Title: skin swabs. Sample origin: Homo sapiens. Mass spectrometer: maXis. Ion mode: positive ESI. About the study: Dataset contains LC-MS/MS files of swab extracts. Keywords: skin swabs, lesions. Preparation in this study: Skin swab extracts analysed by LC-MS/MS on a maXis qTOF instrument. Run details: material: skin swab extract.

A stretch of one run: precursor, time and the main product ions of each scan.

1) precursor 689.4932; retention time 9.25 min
689.502:100 669.561:14 659.482:22 603.409:11 603.370:13 519.399:12 406.264:12 289.240:15 231.189:12 214.179:15 188.003:16 175.165:14 173.153:70 115.108:20

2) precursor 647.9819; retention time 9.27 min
646.472:22 645.468:55 349.252:10 291.212:32 233.172:53 231.195:11 176.136:12 175.130:90 173.150:88 118.089:9 117.089:100 115.110:63 115.072:11 101.093:19

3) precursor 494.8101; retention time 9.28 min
489.804:100 475.382:33 453.775:28 448.331:20 426.799:29 408.787:20 379.381:28 316.793:26 307.072:19 268.261:21 229.806:19 218.863:21 180.149:21 127.123:20

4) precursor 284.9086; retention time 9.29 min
263.890:20 262.905:17 261.887:26 256.882:20 238.877:21 235.887:55 234.904:33 230.859:38 215.887:100 214.858:20 210.880:17 202.864:25 173.077:23 80.958:18

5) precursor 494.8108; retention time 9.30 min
489.802:100 487.808:32 476.388:38 471.786:49 381.789:31 363.793:42 353.323:42 319.792:32 318.795:84 232.869:37 228.123:32 191.872:34 189.882:34 188.068:40

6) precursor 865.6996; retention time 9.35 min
862.674:15 861.924:8 815.555:9 505.408:11 420.054:8 418.305:8 327.244:8 302.213:10 290.242:15 289.236:36 217.180:11 146.130:17 145.148:9 145.121:100

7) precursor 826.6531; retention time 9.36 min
809.634:18 771.198:12 723.523:11 598.422:13 455.158:13 454.022:12 441.309:14 253.307:12 228.204:22 227.201:100 200.169:12 161.078:12 113.061:13 101.058:28

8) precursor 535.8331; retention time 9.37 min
512.811:20 507.821:26 489.810:70 487.817:23 471.799:21 454.774:20 453.790:60 381.797:44 379.813:22 363.780:33 361.799:27 318.792:70 283.290:20 282.279:100

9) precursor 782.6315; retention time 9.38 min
782.632:72 698.529:2 698.491:4 591.154:2 372.115:2 315.245:2 301.275:3 257.243:3 229.206:2 228.206:13 227.198:100 133.083:3 115.079:2

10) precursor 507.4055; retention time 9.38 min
507.401:100 505.715:8 485.807:6 455.900:8 449.791:7 448.073:7 402.978:7 402.797:5 387.938:11 284.984:5 254.983:8 155.143:8 139.141:10 133.924:9

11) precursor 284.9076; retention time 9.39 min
281.894:35 280.906:21 265.210:19 263.895:20 261.895:19 256.221:22 253.904:18 251.901:20 245.882:28 243.886:100 215.886:53 199.888:19 163.964:19 106.957:21

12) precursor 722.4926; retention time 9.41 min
685.429:32 665.456:11 664.453:45 663.453:100 608.394:32 607.390:41 552.328:12 551.323:29 496.270:34 495.265:90 439.202:60 383.132:13 227.194:12 158.116:10

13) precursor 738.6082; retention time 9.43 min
738.608:92 736.753:3 698.484:2 663.441:4 560.344:2 505.454:3 438.337:2 433.298:3 290.201:3 243.184:3 229.202:2 228.206:20 227.198:100 117.086:3

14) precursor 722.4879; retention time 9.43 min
685.438:13 665.454:10 664.454:47 663.454:100 608.396:10 607.390:25 552.332:14 551.329:32 496.261:15 495.265:21 439.202:32 383.144:22 228.203:10 227.198:80

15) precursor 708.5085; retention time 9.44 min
708.515:100 687.481:23 664.464:71 663.454:64 661.988:21 608.392:28 607.395:36 551.323:37 439.200:28 286.247:19 173.147:22 117.090:22 115.109:29 101.095:20

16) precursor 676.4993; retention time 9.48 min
508.397:8 507.398:17 349.260:8 292.215:11 291.211:15 233.174:46 231.191:11 227.197:39 175.131:56 173.152:50 117.089:100 115.110:43 115.072:13 101.095:17

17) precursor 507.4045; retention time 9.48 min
507.402:100 469.369:32 449.801:29 404.780:28 342.142:28 307.882:35 282.064:46 265.188:60 229.132:62 199.164:34 183.204:35 177.029:35 109.077:38 82.986:43

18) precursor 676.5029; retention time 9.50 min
291.211:34 234.180:18 233.170:31 231.194:23 227.200:28 175.133:71 174.151:20 173.152:100 117.089:78 116.117:11 115.110:79 115.073:17 101.094:30 99.076:12

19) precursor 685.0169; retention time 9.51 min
543.397:9 405.319:11 369.259:9 347.287:9 289.235:13 243.180:16 231.192:19 214.156:29 175.130:22 173.151:100 117.089:11 115.112:33 101.094:9 81.028:12

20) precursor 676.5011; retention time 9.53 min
465.339:14 291.212:35 291.181:13 233.173:49 231.192:35 227.196:17 175.132:88 174.155:16 173.152:100 173.122:12 117.124:13 117.091:72 116.077:22 115.111:67

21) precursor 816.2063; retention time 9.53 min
814.626:10 503.103:22 430.090:15 429.076:17 416.033:12 373.078:15 357.064:19 356.066:25 355.072:100 299.061:32 285.005:15 282.053:11 281.050:27 239.091:29

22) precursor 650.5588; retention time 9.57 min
650.552:77 648.559:15 647.959:20 634.692:13 632.651:27 566.413:13 530.348:21 495.739:16 479.227:18 285.263:15 228.208:16 227.198:100 211.237:23 117.088:13

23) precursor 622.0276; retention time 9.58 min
622.027:100 619.396:14 475.995:11 419.146:11 415.268:13 395.952:12 336.206:11 324.269:12 309.944:12 305.945:15 299.019:11 244.112:11 211.094:11 181.193:11

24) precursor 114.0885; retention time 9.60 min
114.091:100 101.506:19

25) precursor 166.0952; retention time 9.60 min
166.098:100 121.056:19

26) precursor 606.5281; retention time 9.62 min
606.527:69 604.510:9 603.414:6 589.488:7 563.996:7 563.556:8 373.724:6 302.291:6 264.923:8 228.201:25 227.199:100 197.045:7 117.093:7 81.026:6

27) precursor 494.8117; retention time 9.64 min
489.839:54 489.803:100 471.789:55 419.181:39 406.801:64 318.787:67 308.804:45 291.211:41 282.270:40 274.807:70 262.850:82 246.804:68 228.800:53 115.111:52

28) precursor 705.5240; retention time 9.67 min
581.435:11 407.294:11 349.255:9 289.239:9 241.210:9 233.172:15 175.130:39 173.152:100 159.131:10 117.090:36 116.114:8 115.110:33 102.106:9 99.078:8

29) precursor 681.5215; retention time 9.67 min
681.522:100 679.575:27 663.128:10 660.661:10 648.000:11 625.383:8 620.301:7 606.399:7 517.974:8 318.750:8 281.049:7 277.142:8 229.126:11 181.113:10

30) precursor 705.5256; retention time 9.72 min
429.101:10 292.210:13 291.213:34 234.184:24 233.178:30 231.189:12 176.129:17 175.132:81 173.156:100 117.112:13 117.089:86 115.110:57 115.071:15 99.078:15

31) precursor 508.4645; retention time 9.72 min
508.471:72 484.319:36 470.382:38 467.803:56 444.302:49 443.297:52 308.294:86 282.274:56 272.255:53 254.248:88 244.228:82 231.053:36 226.216:100 183.209:82

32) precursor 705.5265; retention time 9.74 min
349.250:19 292.294:13 291.216:26 233.173:33 231.188:18 176.140:22 175.135:62 174.153:26 173.153:100 117.089:71 115.109:69 101.096:17 99.083:13 81.068:14

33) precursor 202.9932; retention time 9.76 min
198.962:18 180.951:34 179.979:100 162.966:27 161.965:24 160.948:23 156.983:35 145.980:47 143.965:31 117.975:36

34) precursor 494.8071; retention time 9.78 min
489.808:100 471.799:45 453.782:49 408.781:46 381.794:67 363.790:65 345.929:29 332.835:30 318.852:38 296.932:28 246.801:37 235.008:30 229.811:40 172.857:56

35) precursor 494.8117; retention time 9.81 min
489.804:100 471.802:29 469.789:20 453.783:45 408.794:45 408.748:21 379.800:32 363.801:24 319.791:31 307.796:22 274.792:23 273.790:38 113.127:24 83.019:28

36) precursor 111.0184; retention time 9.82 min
111.019:100 109.051:12 91.007:47 78.999:78

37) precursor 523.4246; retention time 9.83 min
523.429:100 485.125:17 460.966:13 311.955:14 283.276:21 281.051:14 266.033:18 225.181:14 183.207:19 182.083:22 164.094:25 132.987:22 117.963:15 113.141:15

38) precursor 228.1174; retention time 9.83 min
228.120:100 211.127:8 203.989:9 201.974:9 188.937:10 188.123:10 186.980:25 182.955:12 154.084:13 99.966:11

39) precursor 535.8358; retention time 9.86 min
490.809:14 489.803:100 487.828:26 471.795:43 453.787:18 426.798:24 408.779:39 363.790:39 318.793:33 282.276:53 274.801:15 272.804:13 231.191:13 190.870:14

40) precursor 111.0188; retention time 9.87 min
108.997:33 99.077:100

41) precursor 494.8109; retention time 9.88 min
489.809:98 471.789:100 449.001:22 363.788:37 361.800:27 342.814:29 318.789:26 306.857:27 274.884:23 245.801:48 241.217:32 228.125:26 226.213:24 172.860:24

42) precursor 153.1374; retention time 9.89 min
153.137:100 153.112:24 153.087:19 153.064:9 152.141:12 152.077:40

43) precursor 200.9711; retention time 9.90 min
182.960:100 156.979:66 141.927:47 138.973:88 137.954:18 120.981:95

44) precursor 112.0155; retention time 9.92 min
112.016:100 100.011:81

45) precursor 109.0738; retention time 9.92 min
109.349:5 109.075:100 109.041:24

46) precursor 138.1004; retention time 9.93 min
138.124:19 138.102:66 138.075:6 138.054:3 137.106:100

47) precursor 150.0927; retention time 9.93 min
133.937:88 133.075:61 110.079:59 109.076:75 108.077:100 82.941:96 80.948:87

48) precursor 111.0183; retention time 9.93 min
111.017:100 109.007:41 98.962:37

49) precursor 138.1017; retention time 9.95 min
138.100:100 111.093:6

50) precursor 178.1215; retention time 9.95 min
178.119:100 163.106:15 159.085:17 151.121:3 147.085:10 138.994:11 135.923:10 95.971:14 91.051:14

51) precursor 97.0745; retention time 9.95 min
97.074:100

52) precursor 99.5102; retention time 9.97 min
98.005:22 97.009:30 92.944:16 90.006:17 88.004:100 86.940:20 83.991:11 80.095:6 74.936:13

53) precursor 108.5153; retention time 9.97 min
98.940:19 98.012:100 97.951:9 96.994:6 89.904:12 86.004:19 83.995:20

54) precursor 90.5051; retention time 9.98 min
89.003:17 88.002:100 87.002:18 83.996:6 79.996:8 78.999:17 77.997:9

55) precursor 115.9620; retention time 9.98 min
115.962:100 109.960:2 94.924:8

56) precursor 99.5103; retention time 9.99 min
98.007:51 97.008:100 94.945:12 91.006:20 89.004:35 88.002:32 87.002:38 78.997:52 77.995:22 74.939:14

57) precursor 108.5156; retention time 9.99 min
99.948:83 98.007:52 97.011:41 96.008:100 90.946:24 87.002:41 86.006:56 83.949:31 82.994:12

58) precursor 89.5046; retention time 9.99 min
88.002:12 87.003:100 83.992:5 82.994:6 79.020:3 78.997:7 77.997:14
